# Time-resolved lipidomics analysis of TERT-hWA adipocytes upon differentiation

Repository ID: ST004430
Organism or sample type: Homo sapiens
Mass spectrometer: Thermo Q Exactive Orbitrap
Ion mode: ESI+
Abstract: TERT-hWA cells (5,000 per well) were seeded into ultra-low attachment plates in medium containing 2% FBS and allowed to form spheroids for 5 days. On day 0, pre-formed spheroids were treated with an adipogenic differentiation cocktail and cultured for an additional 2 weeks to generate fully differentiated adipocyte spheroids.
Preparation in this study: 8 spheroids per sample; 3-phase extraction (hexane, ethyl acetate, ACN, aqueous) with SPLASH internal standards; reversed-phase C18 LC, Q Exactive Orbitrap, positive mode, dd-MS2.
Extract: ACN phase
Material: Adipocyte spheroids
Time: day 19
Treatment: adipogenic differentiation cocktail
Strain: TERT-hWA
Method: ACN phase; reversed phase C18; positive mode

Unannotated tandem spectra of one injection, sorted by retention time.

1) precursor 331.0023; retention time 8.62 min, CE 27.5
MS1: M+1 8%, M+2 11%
(80.9486) 5; (97.0068) 12; (98.9848) 100; (159.0421) 26; (174.9925) 6; (176.9896) 14

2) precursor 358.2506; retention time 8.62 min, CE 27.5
(51.0425) 8; (91.0549) 100; (97.0063) 19; (98.9848) 8; (149.0237) 34; (164.9210) 51; (181.9980) 9; (183.1911) 8
(191.0705) 14; (209.0809) 9; (215.0836) 42; (222.8796) 33; (246.9351) 8; (275.1421) 13

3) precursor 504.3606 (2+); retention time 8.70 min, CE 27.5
(96.9223) 7; (97.0065) 43; (164.9209) 19; (229.1355) 9; (232.9082) 100; (300.8958) 85; (347.1781) 44; (368.8829) 10
(403.2408) 44; (459.3033) 7; (463.2982) 12; (500.8633) 7; (639.4687) 6; (961.5898) 8

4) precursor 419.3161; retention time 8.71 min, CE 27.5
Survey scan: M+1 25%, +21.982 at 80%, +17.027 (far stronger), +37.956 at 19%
(57.0708) 46; (71.0863) 100; (85.1020) 49; (90.8930) 5; (97.0069) 19; (149.0236) 61; (157.0452) 5; (160.8846) 5
(164.9205) 8; (167.0344) 6; (191.0704) 9; (209.0813) 11; (251.0467) 7; (261.7712) 5

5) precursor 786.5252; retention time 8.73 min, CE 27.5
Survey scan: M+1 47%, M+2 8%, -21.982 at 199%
(176.9927) 3; (198.9748) 100; (216.9853) 9; (522.3188) 6; (544.3023) 5; (571.5519) 3; (786.5264) 64

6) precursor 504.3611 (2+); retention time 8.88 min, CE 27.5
(97.0076) 27; (106.8410) 6; (154.4244) 6; (164.9210) 17; (174.9388) 7; (232.9082) 100; (300.8958) 99; (347.1777) 42
(403.2406) 18; (407.2353) 9; (459.3007) 9; (463.2977) 9; (927.5443) 6; (971.2272) 7

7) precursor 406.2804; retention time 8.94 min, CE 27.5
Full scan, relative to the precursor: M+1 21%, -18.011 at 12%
(73.9283) 16; (74.0971) 18; (76.9771) 16; (97.0062) 100; (98.0649) 18; (101.9709) 19; (104.8715) 17; (164.9209) 39
(185.0815) 61; (189.1342) 18; (216.2720) 18; (286.7562) 19; (351.0219) 19; (360.3251) 42

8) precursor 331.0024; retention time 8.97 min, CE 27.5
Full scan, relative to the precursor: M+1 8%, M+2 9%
(66.0392) 6; (66.0412) 13; (80.9486) 4; (97.0070) 6; (98.9847) 100; (159.0421) 26; (174.9925) 6; (176.9894) 13
(204.9132) 3

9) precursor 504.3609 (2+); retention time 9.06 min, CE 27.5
(96.9224) 14; (97.0073) 28; (144.0562) 6; (164.9210) 15; (232.9083) 100; (300.8959) 81; (347.1777) 36; (368.8830) 10
(403.2399) 30; (407.2359) 11; (463.2991) 9; (481.1007) 7; (726.4460) 7; (786.1846) 6

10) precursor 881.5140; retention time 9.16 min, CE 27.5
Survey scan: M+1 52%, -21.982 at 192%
(66.0667) 5; (66.0687) 5; (97.0065) 3; (268.9800) 4; (286.9908) 100; (305.0013) 8; (463.2204) 5; (604.5381) 8
(881.5140) 22

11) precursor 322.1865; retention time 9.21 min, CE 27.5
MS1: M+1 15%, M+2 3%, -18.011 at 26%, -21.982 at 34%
(88.9394) 25; (97.0079) 100; (118.0985) 29; (121.0725) 33; (143.0707) 30; (187.0968) 71; (217.1541) 28; (292.0820) 30

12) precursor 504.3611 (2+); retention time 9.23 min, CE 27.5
(89.0606) 8; (96.9224) 9; (97.0060) 30; (97.0093) 16; (151.0967) 33; (164.9212) 15; (228.5809) 11; (232.9080) 100
(300.8957) 94; (347.1777) 29; (403.2403) 22; (407.2362) 14; (459.3041) 8; (463.2986) 9

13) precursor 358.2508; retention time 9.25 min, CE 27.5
(91.0549) 100; (97.0058) 18; (97.0087) 18; (149.0237) 56; (159.0208) 15; (164.9209) 72; (191.0707) 10; (215.0834) 36
(222.8793) 38; (232.9088) 13; (275.1413) 15; (297.9157) 9; (332.7618) 10; (341.0958) 11

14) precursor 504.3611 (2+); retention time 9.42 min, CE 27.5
(89.0602) 9; (96.9224) 8; (97.0078) 15; (133.0864) 7; (151.0970) 33; (164.9209) 17; (232.9082) 100; (300.8958) 78
(347.1783) 41; (368.8832) 9; (403.2404) 24; (407.2338) 7; (459.3034) 11; (463.2975) 9

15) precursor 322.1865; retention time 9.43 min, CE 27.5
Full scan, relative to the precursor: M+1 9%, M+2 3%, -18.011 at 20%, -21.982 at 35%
(57.0812) 50; (87.0448) 61; (97.0089) 100; (104.0464) 46; (151.0973) 60; (169.8319) 56; (177.2263) 48; (187.0970) 75
(220.7923) 60; (283.0300) 59

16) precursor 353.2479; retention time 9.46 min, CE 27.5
(57.0708) 72; (80.9486) 100; (90.9773) 89; (97.0076) 9; (158.9644) 42; (216.9231) 11; (226.9520) 4; (241.1227) 11
(293.1726) 5; (297.1857) 57

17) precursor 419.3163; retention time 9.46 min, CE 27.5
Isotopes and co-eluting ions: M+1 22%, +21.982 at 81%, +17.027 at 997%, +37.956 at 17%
(54.0775) 5; (57.0708) 46; (71.0863) 100; (85.1019) 54; (97.0082) 12; (147.9984) 12; (149.0237) 51; (164.9211) 12
(167.0344) 5; (191.0712) 7; (209.0813) 10; (224.8771) 5; (232.9077) 6; (347.2001) 5

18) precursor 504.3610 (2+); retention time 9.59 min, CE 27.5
(96.9226) 15; (97.0071) 21; (106.9511) 9; (151.0969) 10; (164.9212) 18; (232.9082) 98; (299.0629) 9; (300.0627) 9
(300.8957) 100; (347.1773) 32; (368.8838) 10; (403.2414) 13; (407.2359) 6; (519.3618) 6

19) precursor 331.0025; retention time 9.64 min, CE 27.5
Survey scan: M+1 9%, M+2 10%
(80.9485) 6; (97.0057) 6; (97.0092) 5; (98.9847) 100; (159.0420) 24; (174.9924) 6; (176.9897) 15

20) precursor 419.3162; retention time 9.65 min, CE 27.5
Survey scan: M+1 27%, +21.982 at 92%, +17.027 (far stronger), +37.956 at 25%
(57.0708) 46; (71.0863) 100; (85.1019) 61; (97.0069) 16; (147.9982) 7; (149.0237) 67; (164.7972) 6; (164.9212) 16
(167.0351) 7; (209.0813) 11; (219.0399) 5; (224.8759) 9; (251.9926) 7; (307.1097) 6

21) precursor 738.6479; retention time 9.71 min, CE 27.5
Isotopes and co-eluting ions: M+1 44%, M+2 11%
(86.0971) 4; (184.0738) 100

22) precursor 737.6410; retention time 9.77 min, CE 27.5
(86.0972) 4; (184.0738) 100

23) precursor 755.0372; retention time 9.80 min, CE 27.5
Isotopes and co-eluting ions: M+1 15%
(81.0706) 3; (86.0971) 31; (95.0861) 3; (146.9820) 100; (207.0397) 5; (549.4890) 14; (550.4924) 12; (571.4710) 25
(572.4742) 22; (695.4631) 5; (696.4667) 6

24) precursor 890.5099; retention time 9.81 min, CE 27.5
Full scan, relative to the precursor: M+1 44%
(71.0737) 4; (86.0971) 31; (97.0060) 7; (97.0094) 3; (146.9821) 100; (207.0397) 5; (549.4886) 32; (571.4711) 91
(695.4639) 51; (754.5375) 41

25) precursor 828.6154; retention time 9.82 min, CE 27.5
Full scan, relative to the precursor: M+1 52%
(86.0972) 24; (97.0057) 5; (97.0093) 4; (146.9821) 18; (216.9233) 7; (226.9520) 8; (577.5643) 100; (645.4863) 6
(701.5569) 68; (760.6313) 14

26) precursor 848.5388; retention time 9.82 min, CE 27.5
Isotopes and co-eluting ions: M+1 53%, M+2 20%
(71.0737) 3; (86.0972) 28; (97.0069) 5; (146.9821) 100; (207.0399) 6; (575.5052) 26; (597.4870) 82; (721.4792) 41
(780.5535) 27

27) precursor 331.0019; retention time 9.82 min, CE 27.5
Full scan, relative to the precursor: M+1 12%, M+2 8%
(97.0066) 8; (98.9848) 100; (116.9952) 3; (159.0421) 23; (174.9923) 5; (176.9897) 8; (215.0839) 3

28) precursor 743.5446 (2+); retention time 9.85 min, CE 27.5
(146.9821) 21; (184.0738) 100; (185.0773) 3; (549.4890) 7; (571.4711) 18; (572.4735) 3; (695.4637) 12; (732.5541) 4
(754.5375) 12

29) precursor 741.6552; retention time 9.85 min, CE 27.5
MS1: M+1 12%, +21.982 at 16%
(86.0971) 11; (146.9821) 11; (162.9561) 3; (184.0738) 100; (185.0773) 37; (186.0780) 26

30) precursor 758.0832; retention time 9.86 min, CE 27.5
(86.0971) 5; (184.0737) 100
